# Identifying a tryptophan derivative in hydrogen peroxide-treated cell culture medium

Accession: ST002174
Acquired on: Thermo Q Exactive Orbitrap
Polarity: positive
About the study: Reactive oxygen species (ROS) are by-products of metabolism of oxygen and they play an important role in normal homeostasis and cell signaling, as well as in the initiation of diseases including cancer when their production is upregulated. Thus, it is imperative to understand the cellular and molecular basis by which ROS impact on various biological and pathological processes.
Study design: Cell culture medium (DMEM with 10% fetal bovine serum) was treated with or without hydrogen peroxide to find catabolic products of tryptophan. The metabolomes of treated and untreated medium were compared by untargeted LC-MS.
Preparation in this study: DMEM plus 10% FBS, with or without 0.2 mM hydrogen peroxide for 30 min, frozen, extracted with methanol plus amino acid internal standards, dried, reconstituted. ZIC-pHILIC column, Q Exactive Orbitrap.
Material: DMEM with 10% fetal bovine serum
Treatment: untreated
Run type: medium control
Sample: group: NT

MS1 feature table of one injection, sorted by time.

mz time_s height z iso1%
181.0303 1208 3.9e4 - -
175.0759 1209 3.4e5 1 8
175.2441 1209 7.5e4 - -
212.0374 1209 5.8e4 - -
185.2634 1209 4.6e4 - -
146.0921 1209 3.0e4 - -
123.0155 1209 2.9e4 - -
138.1052 1210 8.6e4 - -
127.0978 1213 6.5e4 - -
139.0500 1213 5.5e4 - -
136.1026 1214 3.4e4 - -
139.0500 1221 5.9e4 - -
175.1599 1224 1.5e5 - -
124.0412 1232 2.3e5 - -
82.0144 1232 3.5e4 - -
175.0759 1233 8.1e4 - -
240.9557 1233 3.2e4 - -
139.0500 1247 5.7e4 - -
82.0144 1265 4.2e4 - -
145.1082 1287 3.9e4 - -
82.0144 1297 3.7e4 - -
100.0248 1312 8.2e4 - -
82.0144 1315 3.7e4 - -
82.0144 1319 3.7e4 - -
157.0282 1322 4.2e4 - -
320.2169 1341 3.6e4 - -
82.0144 1343 4.2e4 - -
113.1076 1354 5.1e4 - -
212.0378 1368 5.5e4 - -
139.0501 1369 6.4e4 - -
297.9592 1379 3.1e4 - -
116.0021 1386 7.5e4 - -
374.9023 1386 2.9e4 - -
174.0006 1387 3.4e4 - -
198.0004 1388 7.4e4 - -
197.0163 1390 1.1e5 - -
212.1494 1390 5.8e4 - -
212.0395 1392 5.3e4 - -
212.1516 1398 5.1e4 - -
193.0942 1398 4.8e4 - -
121.9663 1398 3.6e4 - -
406.6899 1399 5.1e4 2 29
406.1881 1406 1.6e5 - -
397.1829 1406 3.5e4 - -
146.1650 1412 4.8e4 - -
219.9821 1416 2.8e4 - -
82.0144 1422 3.9e4 - -
119.0397 1426 2.6e5 - -
212.1498 1426 4.9e4 - -
166.0459 1427 7.2e4 - -
181.9385 1427 5.9e4 1 22
212.0394 1433 4.9e4 - -
120.0238 1441 8.0e4 - -
127.0727 1444 4.1e4 - -
250.0502 1448 1.5e5 1 8
218.9482 1453 2.9e4 - -
212.1495 1455 4.3e4 - -
122.0064 1458 1.9e5 - -
137.9837 1458 1.3e5 - -
128.9793 1458 1.1e5 - -
96.9578 1458 9.4e4 - -
132.9647 1458 5.4e4 - -
78.9562 1458 4.5e4 - -
263.1453 1460 3.9e4 - -
140.9711 1461 2.5e5 - -
120.9724 1461 2.3e5 1 12
162.9287 1461 1.9e5 - -
136.9497 1461 7.1e4 - -
103.9556 1461 3.5e4 - -
144.9272 1463 2.0e5 - -
203.9550 1463 7.9e4 - -
206.9425 1463 6.4e4 - -
204.9124 1463 6.1e4 - -
164.9296 1463 4.2e4 - -
188.9409 1463 4.0e4 - -
226.9356 1464 1.5e5 1 14
256.0580 1464 1.2e5 - -
252.9148 1464 1.0e5 - -
601.2855 1464 4.9e4 - -
184.9194 1464 4.7e4 - -
186.9113 1464 4.6e4 - -
128.9326 1464 2.8e4 - -
484.8938 1466 1.2e5 - -
308.8846 1466 1.0e5 - -
129.0069 1466 8.9e4 - -
286.9271 1466 5.6e4 - -
228.2315 1466 4.9e4 - -
270.8837 1466 4.5e4 - -
253.9227 1466 3.8e4 - -
405.1984 1466 3.0e4 - -
212.0320 1469 2.7e5 - -
312.9063 1469 7.7e4 - -
904.7750 1469 5.0e4 - -
495.8814 1471 9.9e4 - -
128.5517 1471 6.5e4 - -
129.0588 1473 1.2e5 - -
274.8259 1475 2.7e5 - -
296.8239 1475 1.5e5 - -
443.9029 1475 1.5e5 - -
340.7666 1475 1.2e5 - -
509.8488 1475 1.1e5 - -
380.7629 1475 9.8e4 - -
234.7219 1475 8.8e4 - -
461.6178 1475 6.7e4 - -
279.2501 1475 5.5e4 - -
157.0772 1475 5.3e4 - -
133.8412 1475 4.8e4 - -
717.3295 1477 3.0e5 2 137
209.9718 1477 3.0e5 - -
707.8090 1477 2.6e5 - -
550.8363 1477 2.2e5 - -
854.2939 1477 2.0e5 - -
748.8302 1477 1.9e5 - -
865.2852 1477 1.5e5 - -
168.8257 1477 1.4e5 - -
234.7200 1477 1.4e5 - -
739.3122 1477 1.1e5 2 134
444.9038 1477 9.0e4 - -
549.3654 1477 8.8e4 - -
916.7937 1477 8.5e4 - -
888.7381 1477 8.0e4 - -
529.3560 1477 6.4e4 - -
378.8781 1477 6.1e4 - -
152.9481 1477 5.6e4 - -
414.8489 1477 4.3e4 - -
622.3565 1479 3.0e5 2 47
539.8454 1479 2.8e5 - -
928.7560 1479 2.7e5 - -
499.8266 1479 2.4e5 - -
885.2941 1479 2.4e5 2 156
927.2845 1479 2.4e5 2 67
644.3391 1479 2.0e5 2 55
833.7829 1479 2.0e5 - -
686.3296 1479 1.8e5 2 99
916.2939 1479 1.7e5 - -
235.1128 1479 1.6e5 - -
169.0648 1479 1.6e5 - -
444.8723 1479 1.3e5 - -
897.7558 1479 1.3e5 - -
455.8632 1479 1.1e5 - -
655.3297 1479 1.1e5 - -
823.2930 1479 1.1e5 - -
939.7455 1479 9.9e4 - -
793.7639 1479 9.2e4 - -
275.1568 1479 8.3e4 - -
128.5484 1479 8.2e4 - -
866.7295 1479 7.6e4 - -
186.9358 1479 7.5e4 - -
815.7461 1479 7.2e4 - -
129.3595 1479 6.8e4 - -
403.0264 1479 6.6e4 - -
700.7642 1479 6.4e4 - -
274.6602 1479 6.2e4 - -
100.5295 1479 6.1e4 - -
296.6378 1479 4.8e4 - -
69.8122 1479 4.6e4 - -
546.7915 1479 4.3e4 - -
541.8183 1481 3.8e5 - -
990.7564 1481 3.7e5 1 12
706.3384 1481 3.1e5 2 58
764.7375 1481 2.9e5 - -
749.8007 1481 2.8e5 - -
844.7742 1481 2.5e5 - -
147.9977 1481 2.4e5 - -
999.7734 1481 2.4e5 - -
664.3478 1481 2.3e5 2 63
497.8542 1481 2.2e5 - -
832.3113 1481 2.1e5 2 72
728.3205 1481 2.1e5 2 77
602.3476 1481 2.0e5 2 65
656.8006 1481 2.0e5 - -
770.3113 1481 2.0e5 2 84
875.7731 1481 1.9e5 - -
917.7642 1481 1.9e5 - -
605.7909 1481 1.9e5 - -
591.3565 1481 1.8e5 - -
802.7823 1481 1.8e5 - -
594.8003 1481 1.7e5 - -
687.8004 1481 1.6e5 - -
886.7641 1481 1.6e5 - -
398.8837 1481 1.5e5 - -
751.7733 1481 1.5e5 - -
866.7554 1481 1.5e5 - -
413.8720 1481 1.4e5 - -
848.7196 1481 1.2e5 - -
932.7019 1481 1.2e5 - -
360.8768 1481 1.1e5 - -
572.8048 1481 1.1e5 - -
824.7644 1481 1.0e5 - -
970.7469 1481 9.2e4 - -
697.3199 1481 9.0e4 - -
907.2747 1481 9.0e4 2 106
572.8184 1481 9.0e4 - -
792.2926 1481 7.7e4 - -
510.8497 1481 7.4e4 - -
773.7551 1481 7.2e4 - -
129.3565 1481 6.2e4 - -
865.7857 1481 5.8e4 - -
582.3386 1481 5.1e4 - -
319.8944 1481 5.1e4 - -
357.9071 1481 4.2e4 - -
517.8637 1483 3.6e5 - -
537.8727 1483 3.4e5 - -
759.3206 1483 3.4e5 2 61
979.7641 1483 3.2e5 1 18
675.3386 1483 3.2e5 2 65
843.3024 1483 3.0e5 2 68
634.8184 1483 2.9e5 - -
698.7661 1483 2.9e5 - -
791.7925 1483 2.8e5 - -
506.8727 1483 2.7e5 - -
633.3477 1483 2.7e5 - -
801.3118 1483 2.7e5 2 142
826.7378 1483 2.6e5 - -
519.8363 1483 2.6e5 - -
190.9532 1483 2.2e5 - -
475.8723 1483 2.1e5 - -
561.8274 1483 2.0e5 - -
580.3658 1483 1.8e5 2 45
812.3030 1483 1.7e5 2 75
393.8628 1483 1.7e5 - -
740.7822 1483 1.5e5 - -
969.2752 1483 1.5e5 2 129
709.7829 1483 1.5e5 - -
874.3026 1483 1.4e5 2 96
729.7914 1483 1.4e5 - -
958.2840 1483 1.4e5 - -
950.7370 1483 1.1e5 - -
613.3389 1483 1.0e5 2 51
186.9560 1483 9.0e4 - -
519.8241 1483 8.8e4 - -
855.7640 1483 8.5e4 - -
949.2655 1483 8.0e4 2 63
526.6608 1483 7.1e4 - -
719.3020 1483 7.1e4 - -
624.3291 1483 7.0e4 - -
402.7337 1483 6.3e4 - -
88.3565 1483 6.3e4 - -
115.4040 1483 6.2e4 - -
464.6990 1483 5.9e4 - -
253.9616 1483 5.7e4 - -
212.8787 1483 5.6e4 - -
78.2671 1483 5.3e4 - -
548.6300 1483 5.2e4 - -
568.8726 1483 5.2e4 - -
209.1530 1483 4.5e4 - -
169.0248 1483 4.4e4 - -
100.5305 1483 4.2e4 - -
486.6685 1483 3.9e4 - -
804.7552 1485 3.2e5 - -
528.8546 1485 3.1e5 - -
748.3300 1485 2.6e5 - -
435.8540 1485 2.5e5 - -
742.7555 1485 2.3e5 - -
603.8186 1485 2.3e5 - -
104.0085 1485 2.2e5 - -
645.8099 1485 2.1e5 - -
790.3207 1485 2.1e5 2 61
667.7912 1485 2.0e5 - -
718.8009 1485 1.9e5 - -
413.8591 1485 1.9e5 - -
583.8092 1485 1.8e5 - -
102.9745 1485 1.6e5 - -
359.2390 1485 1.6e5 - -
319.0016 1485 1.5e5 - -
466.8542 1485 1.5e5 - -
813.7744 1485 1.4e5 - -
959.7559 1485 1.4e5 - -
938.2758 1485 1.3e5 2 106
625.8005 1485 1.3e5 - -
340.9961 1485 1.2e5 - -
954.6835 1485 1.2e5 - -
477.8449 1485 1.1e5 - -
381.0333 1485 1.1e5 - -
910.7200 1485 1.1e5 - -
781.3017 1485 1.0e5 2 67
678.7686 1485 1.0e5 - -
317.9147 1485 9.9e4 - -
296.8268 1485 9.9e4 - -
689.7739 1485 9.4e4 - -
870.7009 1485 9.1e4 - -
251.9433 1485 8.7e4 - -
185.1143 1485 8.3e4 - -
542.3197 1485 8.1e4 - -
353.4273 1485 7.9e4 - -
105.9878 1485 7.7e4 - -
820.8188 1485 7.4e4 - -
226.1923 1485 6.9e4 - -
303.5267 1485 6.8e4 - -
750.3016 1485 6.5e4 - -
889.7442 1485 6.5e4 - -
527.1004 1485 6.4e4 - -
762.7646 1485 6.4e4 - -
211.9512 1485 6.2e4 - -
254.9317 1485 6.1e4 - -
877.7470 1485 5.6e4 - -
518.3652 1485 5.0e4 - -
465.0639 1485 4.9e4 - -
81.3416 1485 4.8e4 - -
972.7506 1485 4.1e4 - -
318.5882 1485 4.0e4 - -
208.9925 1485 3.5e4 - -
864.7826 1487 3.3e5 - -
274.9911 1487 3.0e5 - -
948.7649 1487 2.2e5 1 23
297.0094 1487 1.8e5 - -
771.7825 1487 1.4e5 - -
896.2840 1487 1.3e5 - -
625.7873 1487 1.3e5 - -
854.7944 1487 9.9e4 - -
677.3112 1487 6.6e4 - -
381.0075 1487 6.4e4 - -
659.7758 1487 6.1e4 - -
157.0782 1487 5.7e4 - -
248.9301 1487 5.4e4 - -
212.9916 1487 5.1e4 - -
101.6471 1487 4.3e4 - -
234.9806 1489 3.3e5 - -
466.8407 1489 2.7e5 - -
129.0062 1489 2.0e5 - -
128.9007 1489 1.3e5 - -
678.7834 1489 1.1e5 - -
360.9213 1489 1.1e5 - -
340.9924 1489 8.8e4 - -
538.3743 1489 7.3e4 - -
628.3207 1489 6.4e4 - -
487.3651 1489 5.6e4 - -
128.8476 1491 1.1e5 - -
128.9723 1491 8.7e4 - -
253.9308 1491 8.4e4 - -
864.8131 1491 7.6e4 - -
129.0557 1491 6.7e4 - -
571.3474 1491 6.2e4 - -
128.8503 1491 6.1e4 - -
560.3563 1491 5.9e4 2 77
235.0473 1491 4.5e4 - -
168.9067 1493 2.9e5 - -
591.8566 1493 9.9e4 - -
128.9356 1493 7.8e4 - -
128.9707 1493 7.5e4 - -
235.0795 1493 6.9e4 - -
378.8781 1493 6.5e4 - -
904.7860 1493 6.2e4 - -
252.0245 1493 6.0e4 - -
403.0285 1493 5.3e4 - -
294.9051 1493 5.0e4 - -
480.8205 1493 4.6e4 - -
234.8535 1494 2.7e5 - -
310.8761 1494 6.0e4 - -
250.8906 1497 7.1e4 - -
125.0710 1497 4.8e4 - -
236.0719 1497 4.6e4 - -
440.8279 1497 4.3e4 - -
418.8466 1497 3.0e4 - -
506.8497 1497 3.0e4 - -
453.8908 1497 2.8e4 - -
398.8713 1498 7.3e4 - -
129.0600 1498 6.8e4 - -
147.9833 1498 4.3e4 - -
253.9227 1498 4.1e4 - -
444.8508 1498 3.6e4 - -
129.0513 1498 2.8e4 - -
292.9071 1499 2.4e5 1 12
358.8789 1499 1.2e5 - -
204.9122 1499 6.5e4 - -
139.0500 1499 6.0e4 - -
286.9270 1499 4.7e4 - -
125.0379 1499 4.6e4 - -
129.3599 1499 4.3e4 - -
168.9861 1501 2.5e5 - -
268.8923 1501 1.9e5 - -
226.9356 1501 1.5e5 - -
484.8941 1501 1.0e5 - -
270.8838 1501 5.0e4 - -
164.9294 1501 4.9e4 - -
334.8639 1501 4.2e4 - -
258.9357 1501 4.2e4 - -
352.8746 1501 3.2e4 - -
279.2531 1501 3.1e4 - -
582.2716 1502 1.9e5 1 29
252.9149 1502 1.1e5 - -
296.0505 1502 7.9e4 - -
374.8564 1502 7.5e4 - -
206.9426 1502 6.3e4 - -
124.0871 1502 4.7e4 - -
250.9322 1502 3.8e4 - -
122.0964 1502 3.2e4 - -
152.9718 1502 3.2e4 - -
228.9504 1502 3.1e4 - -
228.9333 1502 3.0e4 - -
324.9072 1502 2.8e4 - -
405.1983 1502 2.8e4 - -
378.9038 1502 2.7e4 - -
164.9201 1503 8.6e4 - -
166.9744 1503 8.6e4 - -
188.9409 1503 5.1e4 - -
187.9442 1503 4.3e4 - -
103.9555 1503 3.2e4 - -
202.9208 1506 3.1e5 - -
142.0054 1506 3.0e4 - -
